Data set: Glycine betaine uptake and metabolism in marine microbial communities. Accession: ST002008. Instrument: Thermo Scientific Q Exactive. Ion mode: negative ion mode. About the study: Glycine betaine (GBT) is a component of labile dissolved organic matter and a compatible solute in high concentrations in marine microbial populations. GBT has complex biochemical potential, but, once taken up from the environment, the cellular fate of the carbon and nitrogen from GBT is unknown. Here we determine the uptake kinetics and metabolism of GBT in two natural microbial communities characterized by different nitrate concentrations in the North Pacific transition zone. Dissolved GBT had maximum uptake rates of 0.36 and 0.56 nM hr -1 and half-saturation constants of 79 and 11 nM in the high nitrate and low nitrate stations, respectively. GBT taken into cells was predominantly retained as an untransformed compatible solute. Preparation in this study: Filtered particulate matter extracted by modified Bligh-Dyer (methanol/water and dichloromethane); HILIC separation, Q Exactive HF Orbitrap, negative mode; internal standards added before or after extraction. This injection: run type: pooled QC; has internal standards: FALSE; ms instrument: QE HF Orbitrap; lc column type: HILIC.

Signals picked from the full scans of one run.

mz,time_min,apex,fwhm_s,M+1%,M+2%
107.0353,7.74,1.1e6,8,-,-
61.0005,7.77,1.3e6,25,-,-
60.9959,7.81,6.0e6,9,3,-
60.8696,7.83,8.4e5,5,-,-
128.0344,7.87,9.8e5,44,-,-
178.8436,7.90,1.9e6,30,-,-
61.1145,7.90,8.6e5,13,-,-
60.8697,7.90,8.3e5,4,-,-
140.9184,7.92,5.4e6,21,-,-
80.9157,7.93,4.0e7,26,-,-
78.9177,7.93,3.4e7,26,-,-
142.9164,7.93,5.4e6,28,-,-
180.8265,7.95,2.5e6,30,-,-
180.8416,7.95,1.9e6,32,-,-
182.8244,7.96,4.6e6,25,-,-
184.8224,7.98,2.2e6,27,-,-
160.8423,7.98,7.4e5,17,-,-
60.0080,7.99,2.4e6,128,-,-
60.9830,7.99,1.3e6,9,-,-
106.0400,8.02,5.3e6,7,-,-
107.0353,8.02,1.8e6,4,-,-
132.0558,8.02,9.4e5,7,-,-
83.0239,8.02,9.0e5,8,-,-
145.0511,8.02,8.5e5,4,-,-
60.8697,8.04,7.6e5,6,-,-
303.6816,8.07,1.6e6,50,-,-
61.0004,8.12,1.5e6,51,-,-
60.9957,8.13,6.5e6,44,-,-
60.9834,8.13,1.3e6,8,-,-
305.6797,8.13,8.6e5,50,-,-
140.9184,8.16,3.5e6,15,-,-
61.0007,8.19,1.3e6,3,-,-
60.9830,8.32,1.2e6,14,-,-
61.0010,8.38,1.2e6,9,-,-
106.0400,8.41,6.5e6,4,-,-
83.0239,8.41,1.9e6,4,-,-
109.0397,8.41,1.6e6,4,-,-
145.0511,8.41,1.1e6,6,-,-
132.0558,8.41,1.0e6,4,-,-
91.0291,8.41,8.9e5,4,-,-
82.0399,8.41,7.3e5,4,-,-
60.9829,8.45,1.4e6,10,-,-
60.8696,8.49,6.9e5,7,-,-
145.0511,8.51,7.7e5,5,-,-
83.0239,8.57,1.3e6,7,-,-
60.8696,8.59,7.6e5,16,-,-
116.9276,8.64,1.2e6,16,-,-
61.0008,8.65,1.4e6,31,-,-
153.0388,8.73,1.2e6,13,-,-
60.9832,8.77,1.4e6,45,-,-
60.9958,8.78,6.0e6,38,-,-
80.9157,8.81,3.8e6,4,-,-
78.9177,8.81,3.8e6,4,-,-
100.9845,8.81,1.2e6,4,-,-
136.8908,8.81,9.1e5,34,-,-
140.9184,8.81,7.7e5,5,-,-
80.0106,8.81,7.6e5,4,-,-
169.8333,8.87,1.1e6,16,-,-
167.8361,8.87,8.7e5,15,-,-
61.0017,8.89,7.3e5,3,-,-
155.9104,8.95,9.9e5,24,18,82
151.0254,8.99,8.5e5,18,-,-
134.8938,9.00,3.2e6,37,-,-
94.9239,9.10,1.7e6,17,-,-
92.9269,9.13,2.2e6,20,-,-
131.8891,9.21,7.5e5,27,-,-
61.9871,9.22,2.1e6,4,-,-
129.8920,9.24,8.2e5,54,-,-
155.0012,9.29,2.6e6,26,-,-
132.8669,9.29,1.1e6,48,-,-
60.9832,9.32,7.3e5,12,-,-
61.9871,9.38,2.8e6,9,-,-
61.9871,9.54,3.5e6,9,-,-
132.8669,9.69,1.4e6,5,-,-
197.8076,9.71,8.4e7,5,-,-
195.8106,9.71,6.7e7,6,-,-
92.9269,9.71,4.4e6,45,-,-
94.9240,9.71,3.3e6,38,-,-
134.8641,9.71,1.0e6,65,-,-
164.8384,9.71,9.7e5,4,-,-
72.9420,9.71,9.3e5,15,-,-
61.9871,9.75,4.2e6,16,-,-
132.8669,9.75,9.8e5,13,-,-
96.9687,9.77,1.1e7,43,1,42
70.9449,9.77,1.0e6,21,-,-
146.8659,9.84,1.6e6,7,-,-
244.0829,9.84,1.1e6,10,13,-
144.8689,9.86,1.4e6,10,-,-
130.8883,9.88,8.5e6,8,11,43
128.8912,9.88,7.8e6,8,-,-
289.0701,9.88,2.5e6,6,9,29
155.9104,9.89,9.9e5,5,16,72
60.9830,9.92,1.2e6,6,-,-
169.8334,9.92,9.0e5,6,-,-
167.8361,9.92,7.6e5,6,-,-
253.0931,9.94,7.4e5,9,-,-
61.0005,9.97,1.3e6,19,-,-
60.9830,9.99,1.2e6,7,-,-
154.0172,10.04,1.7e6,12,-,-
60.8697,10.04,6.9e5,12,-,-
